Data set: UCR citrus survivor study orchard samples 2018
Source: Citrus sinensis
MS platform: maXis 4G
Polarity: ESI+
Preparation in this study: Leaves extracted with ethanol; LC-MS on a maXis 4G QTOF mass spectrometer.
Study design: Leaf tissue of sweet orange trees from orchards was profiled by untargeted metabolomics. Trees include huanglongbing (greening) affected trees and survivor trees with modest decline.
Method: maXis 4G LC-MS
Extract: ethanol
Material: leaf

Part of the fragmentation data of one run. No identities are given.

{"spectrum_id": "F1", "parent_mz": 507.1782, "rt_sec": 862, "peak_list": [[205.0871, 236], [209.0805, 215], [237.1082, 174], [251.0696, 340], [265.0849, 587], [281.0823, 438], [299.0910, 215], [505.2514, 174], [505.3389, 344], [507.1796, 1000]]}

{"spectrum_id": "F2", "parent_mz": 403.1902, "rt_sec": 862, "peak_list": [[121.0667, 165], [125.0184, 257], [311.3006, 218], [325.3590, 165], [333.1147, 211], [334.1208, 230], [335.1297, 1000], [401.1705, 172], [401.2171, 218], [403.1855, 736]]}

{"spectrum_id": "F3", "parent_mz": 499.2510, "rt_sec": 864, "peak_list": [[137.0598, 161], [179.0672, 176], [181.0786, 314], [195.0992, 167], [209.0818, 272], [237.1097, 261], [255.1134, 153], [497.2298, 190], [497.2827, 266], [499.2513, 1000]]}

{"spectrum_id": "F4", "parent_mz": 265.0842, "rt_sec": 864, "peak_list": [[113.0594, 191], [121.1017, 178], [134.0305, 210], [134.0576, 433], [163.1127, 268], [193.0926, 178], [194.1754, 229], [205.0891, 223], [207.1350, 287], [265.0857, 1000]]}

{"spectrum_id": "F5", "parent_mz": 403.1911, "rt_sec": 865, "peak_list": [[80.9485, 364], [123.0429, 417], [137.0576, 226], [197.0807, 211], [334.1169, 199], [335.1236, 484], [341.1454, 176], [361.2509, 167], [401.1811, 411], [403.1910, 1000]]}

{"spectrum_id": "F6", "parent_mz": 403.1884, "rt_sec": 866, "peak_list": [[80.9471, 390], [123.0413, 173], [136.0552, 171], [334.1171, 225], [335.1225, 350], [336.1309, 176], [401.1674, 260], [401.2164, 182], [401.2878, 176], [403.1925, 1000]]}

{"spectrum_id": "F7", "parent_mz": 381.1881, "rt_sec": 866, "peak_list": [[123.0362, 171], [137.0583, 173], [166.0908, 157], [195.0998, 190], [257.0791, 169], [267.1225, 235], [313.1443, 703], [314.1472, 273], [379.1754, 378], [381.1879, 1000]]}

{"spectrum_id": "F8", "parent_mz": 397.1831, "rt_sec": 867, "peak_list": [[107.9651, 253], [137.0584, 293], [158.9615, 209], [168.0597, 213], [197.0742, 280], [207.1004, 222], [209.0818, 471], [395.1682, 533], [395.2296, 524], [397.1815, 1000]]}

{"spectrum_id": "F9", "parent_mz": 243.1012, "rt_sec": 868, "peak_list": [[131.0489, 253], [161.9692, 110], [173.0606, 263], [187.0375, 178], [188.0755, 153], [189.0551, 632], [190.0572, 178], [201.0514, 270], [213.0512, 195], [243.1027, 1000]]}

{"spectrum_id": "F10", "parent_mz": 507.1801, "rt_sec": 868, "peak_list": [[195.1050, 117], [251.0718, 281], [265.0884, 224], [281.0787, 675], [299.0870, 241], [333.1556, 105], [504.4050, 157], [505.2579, 251], [505.3447, 132], [507.1755, 1000]]}

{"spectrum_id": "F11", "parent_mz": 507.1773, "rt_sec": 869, "peak_list": [[123.0383, 120], [251.0674, 94], [265.0839, 337], [281.0778, 505], [504.3694, 144], [505.1707, 122], [505.2326, 97], [505.3184, 122], [505.3538, 174], [507.1790, 1000]]}

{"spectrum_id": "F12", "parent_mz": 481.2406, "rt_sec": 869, "peak_list": [[90.9757, 188], [181.0841, 260], [189.0551, 204], [191.0733, 141], [197.0766, 174], [233.1188, 218], [237.1134, 146], [251.0699, 1000], [479.2289, 207], [481.2434, 423]]}

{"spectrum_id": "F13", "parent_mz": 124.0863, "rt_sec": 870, "peak_list": [[83.0616, 54], [124.0861, 1000]]}

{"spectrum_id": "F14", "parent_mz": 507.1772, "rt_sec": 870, "peak_list": [[90.9703, 114], [123.0437, 165], [223.1365, 186], [242.0460, 124], [251.0643, 189], [265.0840, 398], [281.0782, 354], [505.3146, 269], [505.3880, 124], [507.1758, 1000]]}

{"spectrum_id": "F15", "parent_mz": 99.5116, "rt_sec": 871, "peak_list": [[99.5103, 1000]]}

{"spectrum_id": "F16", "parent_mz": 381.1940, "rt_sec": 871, "peak_list": [[80.9468, 246], [90.9757, 232], [137.0580, 395], [179.0657, 235], [201.0569, 341], [245.1196, 207], [313.1446, 1000], [323.1432, 185], [379.2162, 257], [381.1970, 808]]}

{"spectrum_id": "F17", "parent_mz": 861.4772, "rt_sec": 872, "peak_list": [[226.9484, 52], [270.9873, 48], [288.9993, 46], [329.0299, 98], [583.2565, 221], [605.2377, 208], [606.2435, 38], [640.4991, 55], [859.4767, 53], [861.4784, 1000]]}

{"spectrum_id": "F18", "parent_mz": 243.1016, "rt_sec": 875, "peak_list": [[129.0762, 116], [131.0494, 238], [179.9869, 116], [187.0672, 118], [189.0530, 969], [190.0574, 183], [201.0556, 189], [203.0688, 198], [213.0545, 120], [243.1029, 1000]]}

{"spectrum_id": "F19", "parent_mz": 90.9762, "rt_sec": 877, "peak_list": [[78.9989, 99], [88.0034, 1000], [88.9996, 146]]}

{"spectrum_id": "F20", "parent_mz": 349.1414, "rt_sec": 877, "peak_list": [[152.0401, 67], [187.0903, 44], [203.0042, 43], [212.0921, 41], [213.0603, 62], [229.0819, 69], [238.1680, 65], [243.0732, 61], [290.1609, 47], [349.1431, 1000]]}

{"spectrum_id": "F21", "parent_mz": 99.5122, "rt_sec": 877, "peak_list": [[78.9978, 484], [79.9964, 185], [86.9868, 141], [88.0036, 1000], [89.0022, 423], [93.0030, 335], [93.9983, 153], [97.0097, 564], [98.0032, 343]]}

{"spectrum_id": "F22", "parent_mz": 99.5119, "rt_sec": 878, "peak_list": [[79.9963, 85], [84.9932, 149], [88.0031, 1000], [89.0002, 115], [97.0092, 627], [97.0658, 69], [98.0058, 330]]}

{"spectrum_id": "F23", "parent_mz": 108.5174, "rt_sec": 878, "peak_list": [[82.9971, 308], [86.0058, 236], [87.0046, 776], [88.0043, 248], [89.0109, 188], [96.0104, 96], [97.0137, 432], [98.0134, 1000], [106.0129, 160], [107.0160, 300]]}

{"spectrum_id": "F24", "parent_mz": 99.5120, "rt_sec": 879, "peak_list": [[78.9990, 195], [87.0043, 70], [88.0043, 455], [89.0021, 198], [97.0091, 1000], [98.0060, 228]]}

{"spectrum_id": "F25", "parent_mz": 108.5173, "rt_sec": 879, "peak_list": [[77.9999, 55], [82.9974, 62], [86.0069, 59], [87.0035, 1000], [88.0034, 124], [96.0089, 353], [97.0102, 135], [98.0159, 89], [98.9530, 48], [99.0112, 62]]}

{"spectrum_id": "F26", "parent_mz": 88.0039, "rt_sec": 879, "peak_list": [[74.9981, 520], [78.0004, 520], [78.9997, 438], [84.0045, 507], [85.0075, 1000], [88.0054, 438]]}

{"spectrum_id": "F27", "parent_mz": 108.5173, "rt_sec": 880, "peak_list": [[77.9989, 242], [78.9979, 56], [82.9961, 71], [86.0059, 96], [87.0036, 1000], [88.0045, 102], [96.0087, 546], [97.0081, 71], [99.9486, 59], [105.0155, 46]]}

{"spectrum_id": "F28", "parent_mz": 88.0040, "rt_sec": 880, "peak_list": [[75.9336, 355], [77.9972, 1000], [82.9959, 773], [86.0069, 527], [88.0032, 582]]}

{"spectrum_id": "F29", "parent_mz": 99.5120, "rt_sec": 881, "peak_list": [[79.0000, 52], [79.0192, 70], [82.9966, 123], [87.0031, 100], [88.0033, 312], [88.0206, 51], [89.0020, 189], [96.0075, 90], [97.0093, 1000], [98.0071, 272]]}

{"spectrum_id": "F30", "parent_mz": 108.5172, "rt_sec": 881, "peak_list": [[77.9983, 163], [82.9971, 102], [86.0066, 112], [87.0039, 1000], [96.0087, 390], [98.0152, 79], [99.0105, 46]]}

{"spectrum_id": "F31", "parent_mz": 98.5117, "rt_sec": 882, "peak_list": [[77.9987, 195], [78.9964, 66], [79.9952, 54], [82.9976, 54], [87.0038, 1000], [96.0093, 570], [97.0078, 185]]}

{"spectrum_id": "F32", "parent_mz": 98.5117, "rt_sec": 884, "peak_list": [[77.9985, 307], [82.9968, 67], [87.0036, 1000], [88.0049, 133], [88.0199, 68], [95.0102, 47], [96.0089, 719], [97.0081, 62]]}

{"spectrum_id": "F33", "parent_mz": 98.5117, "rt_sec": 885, "peak_list": [[77.9984, 156], [87.0036, 1000], [96.0086, 692], [97.0076, 48]]}

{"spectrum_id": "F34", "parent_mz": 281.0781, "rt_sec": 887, "peak_list": [[109.1023, 443], [174.9015, 566], [213.0556, 642], [214.0626, 745], [229.0523, 481], [229.0870, 509], [241.8840, 509], [258.0795, 613], [259.9012, 877], [272.0638, 1000]]}

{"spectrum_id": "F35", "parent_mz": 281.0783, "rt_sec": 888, "peak_list": [[84.9596, 129], [198.0258, 82], [213.0543, 105], [215.9254, 89], [241.8787, 122], [243.0239, 87], [258.0820, 119], [267.0953, 82], [272.0726, 178], [281.0754, 1000]]}

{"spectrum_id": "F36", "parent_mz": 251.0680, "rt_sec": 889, "peak_list": [[91.0525, 222], [113.9625, 212], [137.9645, 231], [168.9307, 226], [221.0666, 208], [225.0322, 212], [226.9210, 392], [229.0799, 208], [229.9805, 212], [251.0709, 1000]]}

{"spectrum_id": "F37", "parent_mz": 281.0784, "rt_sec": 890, "peak_list": [[190.8759, 157], [198.0193, 261], [212.0503, 118], [216.0364, 202], [218.8665, 105], [231.1045, 109], [243.1009, 125], [251.9474, 141], [258.8981, 109], [281.0812, 1000]]}

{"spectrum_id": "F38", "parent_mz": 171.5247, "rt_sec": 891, "peak_list": [[88.9532, 432], [130.0067, 474], [131.9310, 281], [149.9831, 302], [150.0114, 1000], [154.0361, 286], [155.9727, 505], [159.0395, 599], [160.0211, 406], [168.0451, 297]]}

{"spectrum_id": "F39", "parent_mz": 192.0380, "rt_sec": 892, "peak_list": [[128.9518, 394], [144.9609, 409], [159.0163, 498], [160.0179, 586], [164.9841, 340], [168.0377, 483], [172.0275, 1000], [189.0525, 576], [190.0334, 374], [192.0395, 547]]}

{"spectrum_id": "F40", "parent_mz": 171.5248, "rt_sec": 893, "peak_list": [[106.9624, 338], [116.9735, 363], [130.0074, 608], [131.9301, 436], [132.0025, 1000], [148.0191, 348], [158.9597, 392], [161.0411, 279], [168.0382, 255], [169.0536, 255]]}

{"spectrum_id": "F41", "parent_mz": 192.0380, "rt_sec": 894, "peak_list": [[146.9634, 335], [151.0128, 224], [160.0153, 297], [171.0249, 274], [172.0265, 1000], [175.0378, 193], [181.0341, 272], [185.0561, 224], [189.0536, 402], [192.0413, 289]]}

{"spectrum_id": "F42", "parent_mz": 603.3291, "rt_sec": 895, "peak_list": [[81.0304, 267], [125.0564, 257], [183.0992, 91], [213.0537, 219], [243.1727, 369], [281.0749, 156], [345.2399, 1000], [346.2426, 208], [349.1418, 382], [386.1078, 137]]}

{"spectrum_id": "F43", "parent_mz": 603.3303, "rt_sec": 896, "peak_list": [[81.0306, 138], [125.0574, 175], [213.0535, 382], [228.0790, 156], [243.1726, 413], [281.0771, 187], [345.2404, 1000], [346.2447, 170], [349.1412, 517], [386.1100, 128]]}

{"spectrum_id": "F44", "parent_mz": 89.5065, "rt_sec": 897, "peak_list": [[76.9998, 50], [77.9983, 473], [78.9996, 45], [81.9372, 110], [82.9957, 127], [86.0067, 161], [87.0036, 1000]]}

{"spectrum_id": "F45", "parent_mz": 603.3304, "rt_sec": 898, "peak_list": [[81.0314, 77], [125.0570, 113], [213.0540, 330], [228.0771, 74], [243.1718, 273], [281.0807, 98], [345.2405, 1000], [346.2439, 264], [349.1411, 333], [386.1057, 120]]}

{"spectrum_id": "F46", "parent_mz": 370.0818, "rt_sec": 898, "peak_list": [[213.0555, 224], [228.0776, 86], [229.0862, 98], [285.0239, 76], [329.0116, 337], [330.0154, 81], [345.0253, 67], [347.0222, 1000], [348.0244, 203], [370.0868, 126]]}

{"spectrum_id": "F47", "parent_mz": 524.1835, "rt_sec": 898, "peak_list": [[213.0560, 50], [234.9661, 51], [243.0656, 75], [265.0836, 1000], [266.0895, 275], [267.1006, 192], [281.0774, 417], [282.0839, 82], [299.0927, 62], [371.1019, 101]]}

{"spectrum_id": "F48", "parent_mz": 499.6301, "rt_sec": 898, "peak_list": [[229.0853, 412], [243.0665, 191], [243.1008, 222], [259.0964, 1000], [260.0989, 175], [385.0897, 658], [386.0980, 202], [393.0994, 318], [394.0944, 519], [395.1017, 230]]}

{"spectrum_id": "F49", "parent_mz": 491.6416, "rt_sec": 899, "peak_list": [[213.0594, 78], [229.0864, 84], [243.1032, 55], [251.0702, 116], [265.0842, 1000], [266.0841, 89], [267.0992, 215], [377.1004, 46], [378.0983, 82], [386.0990, 173]]}

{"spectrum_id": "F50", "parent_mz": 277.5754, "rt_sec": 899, "peak_list": [[175.0391, 199], [185.0580, 174], [213.0559, 736], [229.0870, 187], [243.0668, 128], [256.0440, 162], [265.0516, 1000], [266.0529, 167], [272.8496, 98], [274.0581, 812]]}

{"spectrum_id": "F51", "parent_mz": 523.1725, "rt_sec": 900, "peak_list": [[175.0383, 69], [229.0878, 90], [243.0673, 166], [265.0826, 1000], [266.0883, 156], [267.0974, 141], [281.0791, 269], [282.0829, 67], [299.0863, 74], [371.1027, 71]]}

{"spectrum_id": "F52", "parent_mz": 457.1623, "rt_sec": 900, "peak_list": [[159.0430, 112], [175.0379, 221], [187.0377, 136], [201.0559, 68], [213.0533, 57], [214.0632, 43], [229.0868, 1000], [230.0896, 142]]}

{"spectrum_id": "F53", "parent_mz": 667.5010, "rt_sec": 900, "peak_list": [[243.1712, 102], [345.2402, 1000], [346.2447, 153], [349.1432, 142]]}

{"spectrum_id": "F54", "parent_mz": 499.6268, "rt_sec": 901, "peak_list": [[213.0505, 191], [229.0849, 651], [243.0640, 364], [243.0996, 337], [259.0944, 1000], [260.0983, 248], [384.1441, 199], [385.0939, 875], [394.0939, 381], [395.1038, 314]]}

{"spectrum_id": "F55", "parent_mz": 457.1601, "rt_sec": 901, "peak_list": [[159.0423, 122], [173.0581, 51], [175.0380, 262], [187.0377, 84], [201.0527, 45], [213.0542, 56], [229.0866, 1000], [230.0914, 121]]}
